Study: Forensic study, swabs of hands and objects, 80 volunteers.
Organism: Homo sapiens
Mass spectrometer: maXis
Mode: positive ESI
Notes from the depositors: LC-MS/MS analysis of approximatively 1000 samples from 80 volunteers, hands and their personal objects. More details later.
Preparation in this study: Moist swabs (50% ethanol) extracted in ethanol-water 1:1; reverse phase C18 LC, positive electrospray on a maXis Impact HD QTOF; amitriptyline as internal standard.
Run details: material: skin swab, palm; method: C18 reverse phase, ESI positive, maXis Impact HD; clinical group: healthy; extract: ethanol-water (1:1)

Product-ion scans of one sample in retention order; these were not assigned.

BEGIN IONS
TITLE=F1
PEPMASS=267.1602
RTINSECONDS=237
111.9886 551
129.0546 820
130.1137 564
149.0923 679
151.0722 999
157.0928 717
165.0851 666
168.1076 666
171.0821 820
180.0954 756
187.1091 615
189.1267 551
192.0962 833
193.1419 935
202.0864 820
202.1118 525
206.9962 820
209.0922 564
209.1152 666
211.0947 538
220.0989 538
222.1178 768
232.8295 897
238.0361 653
245.1487 551
248.1207 589
249.1017 999
249.1434 717
END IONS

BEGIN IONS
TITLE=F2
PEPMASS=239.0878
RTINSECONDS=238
98.9792 324
109.0980 225
111.0752 280
113.0280 302
121.0965 236
123.1130 362
137.1283 203
138.0517 285
142.1148 351
145.0661 198
159.0043 263
162.0670 423
168.0506 368
172.9956 296
177.0667 335
180.0924 340
183.0603 165
183.0995 291
193.0826 236
195.0636 126
200.2056 280
229.0715 417
239.0868 999
END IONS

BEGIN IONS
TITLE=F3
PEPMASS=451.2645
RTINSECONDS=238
129.0725 268
135.1146 320
149.1309 268
164.1132 306
169.0804 268
179.0698 301
184.0865 296
193.1582 301
227.0238 291
230.1464 277
231.1457 291
234.1140 315
234.1414 306
248.0671 440
251.1247 301
297.1139 263
303.0952 306
319.1389 301
334.1267 306
335.3523 301
336.2047 301
413.1967 368
430.3362 378
433.2317 296
436.2767 339
449.2239 588
449.2560 755
451.2676 999
END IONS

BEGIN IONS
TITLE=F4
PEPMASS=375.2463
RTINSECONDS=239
75.0439 44
129.9797 43
141.0956 46
171.0740 43
173.8254 44
197.1187 68
198.1841 107
206.1017 42
209.0200 44
210.1510 42
213.1500 46
242.2099 999
243.2141 283
245.2168 42
247.1506 56
248.9445 44
254.1117 51
271.0860 48
293.2066 44
297.1558 44
306.9908 43
311.1729 45
312.1433 45
323.0501 50
337.1129 44
357.0766 60
357.1838 42
366.6854 54
END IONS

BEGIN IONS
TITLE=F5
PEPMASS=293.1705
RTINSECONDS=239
81.0649 302
90.9533 376
103.0952 292
112.0810 351
123.1159 539
143.0961 574
145.0398 297
151.0866 410
155.1105 302
161.0914 297
173.1211 321
190.1201 371
193.1372 999
196.1674 361
209.1161 633
223.1318 346
223.8198 341
224.1539 381
229.1674 311
231.0823 351
237.0971 420
242.9093 415
243.1398 317
246.9256 292
250.1434 292
275.1399 381
278.2018 307
293.1715 549
END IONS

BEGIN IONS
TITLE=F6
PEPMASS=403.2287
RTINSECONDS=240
109.0649 229
109.0981 215
111.0803 270
151.0745 239
155.1008 219
171.0994 357
198.1437 219
205.0843 250
211.1003 222
213.0529 243
213.1121 427
213.1357 337
217.1005 787
227.1278 357
231.1177 389
243.1224 461
245.1369 340
247.1305 222
260.0562 232
350.1910 236
367.2169 305
369.1893 395
374.1961 219
385.2185 288
387.1970 472
389.2061 215
401.7134 208
403.2257 999
END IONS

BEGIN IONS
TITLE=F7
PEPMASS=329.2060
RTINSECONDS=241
79.0639 259
115.0553 255
123.1146 248
140.1430 233
143.0930 481
158.0008 255
163.1089 233
172.0591 237
185.0935 999
185.1184 278
186.1073 244
190.1243 259
190.7923 248
202.1073 377
203.0977 303
208.0986 278
216.1243 381
226.1262 244
231.1701 248
250.1505 462
256.8287 266
256.9846 281
257.1547 289
270.1771 259
270.8310 259
291.1850 240
305.0881 255
312.0445 237
END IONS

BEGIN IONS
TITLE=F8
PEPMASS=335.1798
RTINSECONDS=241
91.0535 297
107.0831 340
114.0957 246
125.1239 219
137.0562 219
137.0725 222
141.0906 203
144.9920 207
153.0946 300
155.1057 289
157.1325 238
159.0846 238
167.0729 207
171.1261 246
175.0911 207
177.0721 211
188.2064 254
189.1320 195
198.1829 203
206.0876 207
206.1104 215
211.0609 238
211.1003 238
235.1098 254
268.1290 332
296.2270 238
304.3288 211
335.1798 999
END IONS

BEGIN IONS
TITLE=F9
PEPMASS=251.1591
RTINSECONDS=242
81.0810 170
95.0808 230
101.0267 147
103.9426 126
119.0902 168
123.1118 200
138.1218 170
140.0277 159
157.0976 141
159.0871 168
193.1278 191
195.0582 132
201.0363 176
207.0389 159
209.1638 197
215.1399 185
219.0765 242
219.1000 194
224.1576 188
227.1407 150
233.1145 150
233.1479 215
234.1871 248
235.1402 129
235.8113 209
236.1717 209
237.0952 126
251.1627 999
END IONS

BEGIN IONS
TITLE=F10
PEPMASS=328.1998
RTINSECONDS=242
111.1151 535
133.0184 518
143.0953 999
149.0533 508
163.1139 500
165.1258 616
167.0420 598
173.1247 508
184.1648 508
187.1027 616
190.7868 606
202.0099 651
202.1071 660
203.0991 651
205.1269 544
209.1178 669
210.1165 500
213.1617 490
253.0893 508
256.8348 571
272.0788 535
273.1750 571
277.0956 526
282.1714 490
309.2104 678
317.0543 571
326.1949 571
328.2042 785
END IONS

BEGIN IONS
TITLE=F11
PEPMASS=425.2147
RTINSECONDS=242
94.0717 289
114.0851 255
119.0837 255
123.1155 251
149.1286 242
156.1050 327
159.1147 242
165.0568 255
165.0875 272
175.1279 293
177.0641 247
202.1083 548
209.0780 293
214.1118 247
228.1304 259
231.1700 289
245.1390 285
261.0284 259
266.1016 255
305.1581 251
327.0571 327
327.2153 319
356.6786 319
362.2264 272
367.1768 259
378.1517 259
423.2676 272
425.2123 999
END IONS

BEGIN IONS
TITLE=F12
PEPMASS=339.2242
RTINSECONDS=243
97.0681 140
109.1000 130
137.0630 122
142.0518 109
147.1082 113
165.0566 120
167.0680 261
186.1093 115
208.0835 107
217.0818 134
224.0918 113
257.1468 128
259.1430 160
260.1231 113
266.1175 160
273.0794 113
279.1108 107
281.1836 107
281.2208 215
281.2470 124
293.1451 115
328.6729 111
332.1490 122
333.0916 126
337.0930 170
337.1528 128
337.1949 261
339.2231 999
END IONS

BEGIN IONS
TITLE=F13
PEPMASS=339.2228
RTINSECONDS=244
107.0501 65
113.0237 54
151.1062 50
153.0871 56
161.1270 60
195.1275 70
198.1858 120
199.1550 54
202.1096 50
228.0703 48
235.9639 56
236.9635 48
248.0921 75
249.1578 60
259.1528 63
265.0971 49
275.1498 57
282.2048 53
283.0905 49
284.1819 51
287.1587 59
316.1381 62
316.2512 73
323.1751 93
323.2180 50
337.1251 64
337.1913 72
339.2262 999
END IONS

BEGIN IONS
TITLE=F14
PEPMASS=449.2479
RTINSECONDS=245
105.0721 300
110.1053 331
121.0987 310
123.0380 379
133.0825 415
133.1009 342
137.0957 352
156.0776 289
165.0899 315
177.1087 315
193.0949 358
203.1019 379
208.1099 352
217.0275 463
227.1286 326
303.1229 326
309.0841 421
310.1054 363
325.1615 300
328.1688 326
335.1740 605
335.6509 342
341.1544 426
345.0797 326
373.2109 310
391.2006 305
447.2616 520
449.2488 999
END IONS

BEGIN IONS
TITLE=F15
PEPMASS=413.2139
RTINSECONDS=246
84.0505 189
99.0802 246
111.0796 172
120.0838 214
136.0690 181
143.1049 164
147.1158 156
155.1083 178
179.0351 167
190.1279 164
194.0878 164
198.1747 181
209.1180 183
213.1068 161
227.1581 156
228.1066 164
258.1014 172
263.1237 164
265.1364 181
266.1310 186
297.0832 227
313.1836 156
321.2131 197
335.2145 170
375.2430 186
411.1937 263
411.2338 175
413.2130 999
END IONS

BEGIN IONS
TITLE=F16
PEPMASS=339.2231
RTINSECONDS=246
95.0499 431
95.0790 389
109.0712 341
124.0457 425
134.0798 359
142.0486 335
143.0811 317
157.1052 401
177.0881 335
179.0431 329
180.0713 371
204.0892 461
206.0706 317
207.1392 437
208.1103 395
215.1372 395
229.1256 383
235.1832 311
265.0652 341
279.1945 299
281.2343 329
312.1361 550
319.1811 413
321.1561 461
332.6571 407
337.1609 329
337.1974 999
339.2195 706
END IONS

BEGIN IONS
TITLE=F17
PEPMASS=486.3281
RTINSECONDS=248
101.0588 339
103.0741 360
118.0686 415
147.1008 289
160.1321 300
177.1093 355
181.0490 328
185.0888 273
188.1084 410
190.1012 284
195.1306 339
197.1044 349
205.1044 508
212.2009 453
215.1897 279
231.1371 306
243.1472 393
273.1064 508
279.1646 322
279.2377 279
284.1187 382
297.1689 322
311.1991 295
314.2047 349
337.0296 322
451.3109 279
454.2592 306
486.3269 999
END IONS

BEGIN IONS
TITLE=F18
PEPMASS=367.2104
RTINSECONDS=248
81.0704 377
99.0802 584
109.0567 361
127.0750 553
141.0860 453
150.1330 492
155.1034 461
186.1261 453
193.1253 507
195.1306 377
209.1152 407
212.1908 884
215.0643 530
277.2117 423
278.1161 407
279.1381 546
289.2211 407
299.1908 407
301.8442 453
305.1793 999
307.1863 369
314.9274 461
327.7050 515
329.1784 369
347.6552 500
365.2055 377
365.6893 446
367.2081 653
END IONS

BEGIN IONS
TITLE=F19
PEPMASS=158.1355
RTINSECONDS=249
93.0508 185
95.0887 126
100.0767 160
101.0748 56
104.0705 95
113.9854 103
114.0869 360
123.0779 112
126.0999 146
127.1042 119
128.1063 583
129.1089 101
138.0589 162
140.1065 101
142.1195 353
143.1203 196
154.1202 310
156.1474 112
158.1331 999
END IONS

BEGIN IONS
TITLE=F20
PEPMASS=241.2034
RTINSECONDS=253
81.0703 84
97.0623 74
105.0419 84
117.0899 78
123.1198 160
124.1164 86
127.0726 67
135.0690 104
140.1412 104
154.1589 74
162.9337 83
164.0803 98
167.0240 84
180.1778 78
181.0461 66
181.0916 64
181.1210 83
195.1386 80
197.1124 72
201.0955 109
203.1331 61
206.0789 98
207.1304 77
213.0920 117
213.1617 61
217.9481 84
226.1754 63
241.1997 999
END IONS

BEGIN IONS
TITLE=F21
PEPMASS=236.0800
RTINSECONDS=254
78.9190 124
101.0047 92
119.0000 92
129.0387 109
133.0527 109
146.0350 88
150.0597 112
155.0700 531
156.0777 83
159.0683 77
163.0214 117
166.0825 71
167.0985 114
173.0898 89
179.1041 88
181.0594 120
185.0507 88
201.0588 95
201.1772 106
205.0842 79
208.1530 74
214.0889 168
221.1291 127
223.0755 100
226.1142 89
230.0771 73
231.0551 80
236.0786 999
END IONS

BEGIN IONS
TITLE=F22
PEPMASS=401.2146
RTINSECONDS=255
90.9780 455
119.0837 365
121.1019 393
125.0639 393
125.0962 393
132.0663 517
135.0783 393
141.0906 372
151.0354 420
152.0681 413
171.1053 400
172.1027 455
193.1251 489
209.0862 393
217.1096 379
227.1227 407
236.0871 489
241.1621 489
241.8418 393
243.1419 365
250.1568 393
265.1394 365
283.1421 448
293.2238 572
312.1007 372
324.1982 386
385.2318 372
401.2138 999
END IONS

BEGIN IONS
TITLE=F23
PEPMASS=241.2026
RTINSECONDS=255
95.0828 495
105.9833 582
106.0365 547
118.0939 504
123.1196 408
135.1199 452
151.1087 556
163.0720 408
163.8282 269
164.0755 956
165.0160 504
167.0600 382
167.1371 330
181.1023 417
183.0604 547
183.0954 269
183.1513 487
187.0573 339
191.0313 235
195.0387 209
211.0570 261
213.0457 348
223.1300 521
223.1646 417
223.2092 356
229.0953 313
230.0923 521
241.2028 999
END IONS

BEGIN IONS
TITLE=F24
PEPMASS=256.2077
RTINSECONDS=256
86.1040 333
88.0753 547
105.0332 228
116.0962 266
117.0884 790
118.0923 347
123.1124 338
124.0390 219
124.1223 600
141.0506 205
149.0622 347
163.0759 999
164.0752 252
170.1537 262
171.0742 338
173.0717 247
175.0780 262
187.0356 228
198.0907 243
203.1248 238
217.0775 209
232.0536 247
232.0990 247
235.0947 295
239.1247 823
244.0961 295
247.0384 252
254.2008 262
END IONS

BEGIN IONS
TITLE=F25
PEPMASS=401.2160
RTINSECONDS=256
81.0704 234
97.0977 341
99.0406 210
109.1044 241
111.0810 207
123.0866 220
125.0929 224
135.0391 203
153.0935 276
159.0772 234
171.0612 214
171.1009 241
185.0742 251
213.1287 327
224.1458 227
227.0600 231
230.0864 272
245.0863 207
269.1033 224
283.1544 227
313.8663 265
334.1234 220
339.1970 231
367.2059 255
384.2416 217
385.2603 224
399.2247 293
401.2153 999
END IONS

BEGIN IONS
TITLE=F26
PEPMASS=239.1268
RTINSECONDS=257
85.1127 203
87.0306 298
101.0588 262
105.0340 203
117.0889 262
143.0312 249
163.0303 271
163.0761 999
163.1369 298
164.0828 249
164.1108 213
165.1004 203
168.0585 262
179.1841 253
181.1640 348
186.1151 285
189.0665 199
193.0838 226
194.0767 208
195.0583 231
203.1106 199
217.0951 298
219.0825 294
223.1648 253
227.0659 163
229.0924 294
229.1255 226
235.0185 163
END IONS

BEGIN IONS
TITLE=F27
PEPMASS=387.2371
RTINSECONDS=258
97.0644 176
97.1016 241
99.0771 170
125.0595 213
125.0974 167
143.0943 187
153.0925 196
183.1009 210
184.1218 179
189.1111 241
191.0685 162
202.0976 204
214.1731 182
217.2269 182
229.1706 185
241.1129 190
271.1322 185
283.2394 162
314.1763 219
326.1951 170
333.1539 167
343.1846 167
351.1107 167
369.2301 182
371.0190 179
371.2036 233
385.7276 204
387.2341 999
END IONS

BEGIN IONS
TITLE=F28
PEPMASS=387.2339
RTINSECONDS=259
83.0891 503
147.0675 571
158.1583 451
159.0771 421
163.0327 849
163.1063 481
176.1026 443
189.1039 999
193.1362 511
202.0663 421
246.7259 473
259.2426 496
272.0591 526
279.1278 436
279.2307 556
283.2545 849
284.2189 436
284.2554 856
298.1769 451
329.8853 428
347.0361 518
351.1253 436
371.1808 451
380.2305 533
385.1229 428
385.2146 699
385.2698 458
387.2343 939
END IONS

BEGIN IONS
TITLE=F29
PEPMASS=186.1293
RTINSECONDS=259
84.9568 81
85.9638 477
122.0280 450
125.0928 639
125.9866 810
143.9966 774
145.1091 738
163.1111 999
164.1234 477
181.1157 450
182.1283 387
END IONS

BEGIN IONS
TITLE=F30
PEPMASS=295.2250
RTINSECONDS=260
85.0705 469
93.0354 442
108.0955 672
125.0884 442
157.0752 495
161.1322 469
165.1284 539
170.1213 486
173.1108 521
173.1344 769
185.0921 999
185.1107 566
193.1141 451
209.1093 548
226.2111 654
226.2312 725
233.1176 725
241.0943 575
241.1869 539
249.2209 442
250.1380 521
256.1632 628
262.0605 504
275.1996 539
276.1853 477
277.2145 813
278.2120 495
295.2211 690
END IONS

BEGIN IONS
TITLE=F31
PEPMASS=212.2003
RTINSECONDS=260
84.9623 148
91.0558 172
106.9618 180
109.0649 116
112.0727 151
119.0838 100
130.9608 145
135.1084 38
143.0906 118
143.9932 299
149.0583 137
149.1359 156
159.1248 86
165.1080 145
167.1706 94
168.0688 172
169.0496 218
175.1464 97
177.1198 154
183.0874 100
187.8139 62
193.0920 218
195.1335 253
209.0978 151
212.2000 999
END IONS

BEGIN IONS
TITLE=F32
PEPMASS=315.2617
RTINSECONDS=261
82.0127 116
107.0836 93
109.1032 116
114.1000 96
119.0864 96
123.1396 110
155.1454 187
157.1301 112
167.8988 116
173.1371 94
177.1225 112
181.0543 94
191.0012 93
193.0893 91
198.1893 170
202.1114 94
212.1993 999
213.2018 155
216.0390 94
226.2148 243
227.2249 97
231.1128 108
239.1998 88
277.2208 124
285.0978 126
285.1784 91
297.1311 101
315.2643 159
END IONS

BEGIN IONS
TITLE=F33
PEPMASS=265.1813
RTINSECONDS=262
81.0757 328
83.0837 315
119.9640 335
123.1219 445
132.0596 356
139.0885 356
140.1196 458
141.0813 363
155.0794 404
162.1001 328
167.0961 383
169.0186 363
171.1129 999
174.0963 671
175.0386 486
180.1273 383
184.0975 445
185.0917 534
207.0921 308
208.0787 369
210.1138 356
216.1676 315
226.2132 397
228.2177 383
248.1425 308
252.0817 424
257.1027 534
265.1805 417
END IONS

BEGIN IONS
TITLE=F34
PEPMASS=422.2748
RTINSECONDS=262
125.0951 595
137.0633 757
151.1137 635
171.1392 605
199.1300 595
205.1356 646
207.1135 595
212.1212 605
217.1432 625
227.1049 646
227.1349 595
229.1417 555
231.1279 727
234.1174 575
245.1405 716
255.1652 727
262.0059 676
265.1623 736
278.1159 706
279.0848 595
298.2115 746
365.2104 616
383.1747 635
387.2362 868
403.1936 616
405.2220 999
420.2086 757
420.2196 565
END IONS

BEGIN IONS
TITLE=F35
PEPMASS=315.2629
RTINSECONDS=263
97.0662 134
105.0256 120
112.9963 126
119.0468 110
119.0728 118
130.0659 118
139.1094 110
148.9222 116
160.8722 146
184.1108 142
198.1864 218
202.1063 144
212.1989 999
213.2022 332
213.2255 118
226.2142 925
226.2457 130
227.2426 130
228.2144 116
243.1542 148
257.0929 130
260.0977 142
260.2549 122
264.1594 132
275.0938 138
284.1786 110
288.8658 118
315.2625 803
END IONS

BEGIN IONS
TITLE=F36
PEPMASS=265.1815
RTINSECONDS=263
95.0478 345
105.0277 339
109.0274 358
111.1172 308
113.0576 450
115.0894 253
123.0821 259
126.0768 370
147.1180 407
165.0185 284
171.1094 475
181.0220 376
185.0922 814
185.1210 395
186.0824 456
189.0854 364
191.0669 333
193.0256 253
195.1414 358
197.0566 530
197.1040 426
203.0509 314
226.2188 999
231.1276 351
237.0982 290
243.0984 351
249.0857 259
261.1150 395
END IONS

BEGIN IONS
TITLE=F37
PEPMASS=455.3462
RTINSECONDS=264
95.0885 152
122.0982 180
139.1117 155
191.1411 147
210.1337 160
212.1604 277
212.1933 152
230.1766 170
236.1013 162
241.0015 165
273.2275 155
283.1230 147
316.2618 162
321.2162 157
334.1557 152
334.2722 450
335.3196 212
336.2790 167
336.3099 172
352.2882 477
354.2960 999
362.2036 162
394.1866 180
419.2887 202
439.2630 150
453.2161 175
453.2746 187
455.3416 240
END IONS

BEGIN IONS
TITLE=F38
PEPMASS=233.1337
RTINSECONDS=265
83.0474 411
91.0598 654
92.0600 719
97.1054 700
105.0722 411
117.0725 514
139.0086 430
141.0747 560
151.0744 644
155.0808 420
164.0597 467
172.9825 457
179.0375 616
179.1089 607
181.0380 551
191.0852 999
203.0707 495
203.0905 841
204.0926 374
210.0992 700
213.1152 635
214.0623 299
217.0954 383
218.0965 673
219.2765 542
223.0932 560
230.1223 841
233.1331 971
END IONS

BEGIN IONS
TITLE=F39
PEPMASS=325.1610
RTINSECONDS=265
95.0595 300
107.0871 295
115.0233 249
119.0932 389
123.0843 272
125.0571 249
147.0481 291
173.1107 253
184.1378 324
194.1097 272
195.1053 295
205.0443 272
223.1734 258
249.0857 244
249.1390 235
251.1638 281
257.1948 281
261.1535 272
263.1588 239
265.0778 249
285.1042 253
289.1530 272
289.1834 249
299.1242 258
303.1991 272
307.1789 300
309.2147 281
325.1640 999
END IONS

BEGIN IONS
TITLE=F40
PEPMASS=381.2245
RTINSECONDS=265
99.0425 449
107.0480 474
121.0407 466
124.0743 508
125.0949 821
136.0804 508
175.1094 559
181.1290 601
197.0594 652
216.0914 466
233.9498 491
236.0555 423
236.2357 423
244.1191 533
252.0877 516
252.1603 440
265.1360 440
267.1369 474
272.0032 652
279.2856 897
280.0883 474
280.2679 423
283.1491 415
320.0842 474
339.3320 466
361.2151 576
379.3431 483
381.2193 999
END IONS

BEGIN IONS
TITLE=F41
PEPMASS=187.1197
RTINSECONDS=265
81.0667 52
85.0631 97
99.0406 104
107.0316 130
110.1053 50
121.0703 88
123.0800 130
127.0908 140
129.9866 123
140.0371 157
141.1757 45
145.1093 161
145.9247 138
151.1063 169
153.0872 176
156.0554 128
163.1110 93
164.1097 150
166.0749 104
169.0780 152
169.1257 116
170.1290 178
171.0923 107
181.1252 157
187.1202 999
END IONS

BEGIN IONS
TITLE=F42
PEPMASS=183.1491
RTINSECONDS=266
82.0649 310
83.0728 292
93.0737 310
95.0867 333
97.1035 283
97.9713 234
108.0335 270
111.1193 270
113.9620 198
115.9783 257
121.0944 230
127.9661 306
133.0620 274
138.1305 338
139.1269 342
139.1423 306
140.0560 248
149.0971 252
153.9492 207
156.1385 351
157.1375 283
157.9784 220
159.9686 437
162.0013 198
162.0584 283
165.1359 279
166.1415 252
183.1461 999
END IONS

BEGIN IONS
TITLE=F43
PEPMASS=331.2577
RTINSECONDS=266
91.0520 413
95.0925 482
99.0406 393
112.0836 448
114.0905 503
116.1411 407
125.0528 407
137.0655 469
140.0865 503
149.0578 462
156.0777 358
163.0759 400
165.1412 358
167.0676 682
173.1134 365
193.0892 489
205.0074 448
208.0241 427
212.1955 999
231.1187 386
233.0721 407
240.0860 372
273.1193 469
297.2338 407
305.1999 627
314.1269 427
314.7684 462
329.1926 372
END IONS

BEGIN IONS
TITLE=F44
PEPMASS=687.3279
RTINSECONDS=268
123.1198 185
135.1131 166
137.0610 154
143.1026 147
177.0617 144
199.0852 144
227.0554 195
227.1214 149
245.0692 149
263.0869 171
270.1251 178
301.1084 258
319.0897 166
325.1083 190
349.2051 147
355.2276 147
447.1355 154
451.2138 183
470.8685 152
471.1876 999
472.1936 202
473.2076 173
531.3196 176
551.6583 156
590.2657 149
646.2486 147
653.0990 214
685.3394 154
END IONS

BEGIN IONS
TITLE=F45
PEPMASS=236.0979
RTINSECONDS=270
83.0877 375
89.0561 364
95.0517 286
97.0995 281
122.0961 364
123.1130 323
125.0938 526
137.0236 369
145.0973 343
153.0907 416
158.1532 271
165.0670 297
171.0941 359
173.0688 245
181.0461 276
189.1160 427
191.1219 297
202.0494 234
209.0448 614
213.0340 281
214.0972 271
219.1029 317
219.1441 250
227.0595 999
227.0957 604
228.1273 364
END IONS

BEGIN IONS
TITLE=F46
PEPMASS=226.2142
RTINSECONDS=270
85.0667 326
99.0428 361
101.0607 489
109.0959 361
123.0887 432
139.0484 482
141.0315 298
144.9871 205
151.1086 340
163.0377 283
167.0677 85
173.1036 503
175.1541 213
187.0708 205
187.1266 347
190.1201 248
190.8224 78
192.0546 411
209.1465 432
211.0598 361
211.0915 333
216.1177 369
217.0421 205
223.2388 113
226.2165 999
END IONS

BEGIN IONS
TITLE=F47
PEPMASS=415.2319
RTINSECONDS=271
117.0662 199
125.0946 494
126.1042 192
129.0952 216
139.1024 213
153.0872 220
155.1057 220
160.9808 223
165.0211 192
165.0901 347
189.1025 199
203.0199 196
223.1252 199
227.1287 371
235.1373 196
243.0923 220
246.1517 209
250.1034 209
255.1270 216
264.1216 302
288.0894 189
345.1317 244
349.1614 199
350.1576 213
397.1667 237
397.2113 244
413.2055 237
415.2327 999
END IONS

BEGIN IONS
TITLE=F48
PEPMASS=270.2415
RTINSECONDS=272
81.0721 131
90.9988 134
114.0872 131
117.0705 143
137.1004 164
141.0292 185
145.1188 131
155.1205 170
159.1147 164
163.1165 176
170.8817 161
188.0809 170
197.0845 182
211.1638 143
211.1985 155
212.1181 173
212.1384 191
212.9760 149
226.2063 155
235.1996 146
251.1817 194
255.0919 134
259.0953 164
259.1305 137
259.9984 245
263.0975 134
268.1224 230
270.2447 999
END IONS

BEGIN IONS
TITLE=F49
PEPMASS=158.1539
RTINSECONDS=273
102.0905 733
104.0399 67
113.0944 216
118.0663 96
123.8928 163
125.0928 149
128.0155 149
136.0341 159
141.0882 177
141.9703 117
145.0542 244
158.1550 999
END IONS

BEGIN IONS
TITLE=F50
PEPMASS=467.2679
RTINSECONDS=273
101.0527 559
105.0684 496
109.0669 559
120.0793 464
133.0642 440
140.0668 464
169.1373 456
170.0901 543
171.0845 536
197.1348 448
205.1240 440
215.1457 456
225.1139 440
243.1387 527
254.1403 512
272.2525 456
274.1221 512
279.1642 807
295.2218 512
311.1671 527
325.0505 471
368.2478 623
423.2710 464
431.3084 519
442.1844 471
447.2232 559
456.1927 488
465.2827 999
END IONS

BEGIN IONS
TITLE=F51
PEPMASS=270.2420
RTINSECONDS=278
100.0740 124
103.9367 124
105.0686 166
111.0775 152
149.1336 138
153.0898 253
166.0699 117
169.0652 113
184.1327 117
185.0293 138
207.0563 160
212.2024 181
226.2400 171
227.9446 183
234.0303 143
238.1005 136
239.1323 185
247.1132 164
248.0831 122
252.0881 131
253.1687 113
254.9907 117
255.1593 455
258.1621 113
259.1372 122
260.1462 166
267.2413 122
270.2452 999
END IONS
